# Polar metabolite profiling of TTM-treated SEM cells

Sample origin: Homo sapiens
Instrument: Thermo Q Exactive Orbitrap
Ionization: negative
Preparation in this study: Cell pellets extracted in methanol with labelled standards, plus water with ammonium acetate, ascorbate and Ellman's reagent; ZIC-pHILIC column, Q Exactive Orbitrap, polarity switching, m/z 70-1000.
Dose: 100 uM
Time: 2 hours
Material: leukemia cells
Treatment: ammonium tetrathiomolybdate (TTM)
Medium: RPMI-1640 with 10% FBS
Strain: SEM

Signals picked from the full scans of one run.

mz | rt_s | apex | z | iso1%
140.971 | 210 | 8.4e5 | - | -
83.991 | 210 | 6.9e5 | - | -
383.950 | 213 | 2.3e6 | - | -
416.946 | 214 | 1.9e6 | - | -
105.022 | 214 | 1.3e6 | - | -
197.981 | 214 | 1.1e6 | - | -
154.995 | 215 | 2.5e6 | - | -
190.969 | 216 | 1.6e6 | - | -
126.986 | 217 | 1.5e6 | - | -
790.969 | 217 | 1.2e6 | - | -
88.106 | 218 | 1.6e6 | - | -
178.987 | 220 | 1.5e6 | - | -
147.014 | 220 | 1.1e6 | - | -
825.910 | 221 | 2.1e6 | - | -
170.991 | 221 | 1.6e6 | - | -
260.968 | 222 | 1.7e6 | - | -
229.015 | 223 | 2.7e6 | - | -
184.022 | 223 | 1.9e6 | - | -
307.003 | 224 | 3.0e6 | - | -
795.937 | 224 | 1.9e6 | - | -
218.989 | 225 | 1.7e6 | - | -
82.996 | 227 | 3.3e6 | - | -
395.170 | 227 | 1.9e6 | - | -
259.970 | 228 | 3.0e6 | - | -
215.987 | 228 | 1.6e6 | - | -
138.968 | 229 | 2.8e6 | - | -
229.992 | 230 | 2.6e6 | - | -
260.968 | 231 | 2.2e6 | - | -
243.984 | 232 | 2.3e6 | - | -
305.978 | 232 | 2.3e6 | - | -
261.989 | 236 | 2.9e6 | - | -
310.976 | 237 | 2.7e6 | - | -
75.009 | 237 | 1.2e6 | - | -
207.982 | 238 | 2.7e6 | - | -
154.003 | 238 | 2.6e6 | - | -
159.985 | 239 | 3.2e6 | - | -
126.986 | 240 | 1.6e6 | - | -
184.022 | 241 | 3.2e6 | - | -
170.991 | 241 | 3.1e6 | - | -
246.984 | 241 | 2.7e6 | - | -
257.871 | 241 | 2.7e6 | - | -
156.001 | 241 | 2.6e6 | - | -
199.991 | 241 | 2.2e6 | - | -
258.090 | 243 | 3.2e6 | - | -
140.990 | 244 | 3.1e6 | - | -
176.983 | 244 | 2.5e6 | - | -
229.992 | 246 | 3.0e6 | - | -
168.045 | 246 | 2.7e6 | - | -
141.985 | 247 | 1.6e6 | - | -
257.867 | 248 | 2.8e6 | - | -
94.996 | 248 | 2.6e6 | - | -
189.979 | 248 | 2.6e6 | - | -
229.015 | 251 | 3.2e6 | - | -
88.105 | 252 | 2.9e6 | - | -
215.987 | 252 | 2.6e6 | - | -
159.985 | 254 | 2.2e6 | - | -
262.982 | 255 | 2.9e6 | - | -
812.920 | 256 | 3.2e6 | - | -
178.986 | 258 | 3.4e6 | - | -
212.017 | 258 | 3.1e6 | - | -
176.983 | 259 | 2.7e6 | - | -
338.957 | 259 | 2.4e6 | - | -
91.731 | 261 | 2.6e6 | - | -
94.980 | 261 | 2.1e6 | - | -
228.007 | 262 | 3.5e6 | - | -
243.984 | 262 | 2.9e6 | - | -
394.750 | 263 | 2.4e6 | - | -
233.976 | 268 | 3.4e6 | - | -
395.179 | 268 | 2.6e6 | - | -
257.871 | 269 | 3.5e6 | - | -
138.968 | 271 | 2.1e6 | - | -
101.024 | 273 | 3.3e6 | - | -
178.987 | 273 | 2.9e6 | - | -
120.999 | 275 | 3.4e6 | - | -
207.982 | 276 | 3.1e6 | - | -
310.976 | 276 | 3.1e6 | - | -
173.006 | 276 | 2.5e6 | - | -
88.106 | 278 | 3.5e6 | - | -
139.023 | 278 | 3.0e6 | - | -
196.040 | 278 | 1.7e6 | - | -
306.961 | 279 | 3.1e6 | - | -
189.979 | 279 | 2.8e6 | - | -
78.905 | 279 | 2.4e6 | - | -
153.989 | 283 | 2.7e6 | - | -
207.982 | 286 | 2.9e6 | - | -
88.107 | 286 | 2.7e6 | - | -
241.973 | 289 | 2.5e6 | - | -
176.983 | 289 | 2.1e6 | - | -
173.006 | 290 | 3.1e6 | - | -
168.045 | 291 | 2.6e6 | - | -
91.731 | 291 | 2.1e6 | - | -
258.092 | 294 | 3.4e6 | - | -
184.022 | 294 | 3.4e6 | - | -
141.985 | 294 | 2.0e6 | - | -
257.870 | 297 | 3.0e6 | - | -
82.996 | 297 | 2.5e6 | - | -
94.996 | 298 | 2.8e6 | - | -
269.031 | 298 | 1.9e6 | - | -
189.979 | 300 | 2.3e6 | - | -
325.997 | 301 | 2.0e6 | - | -
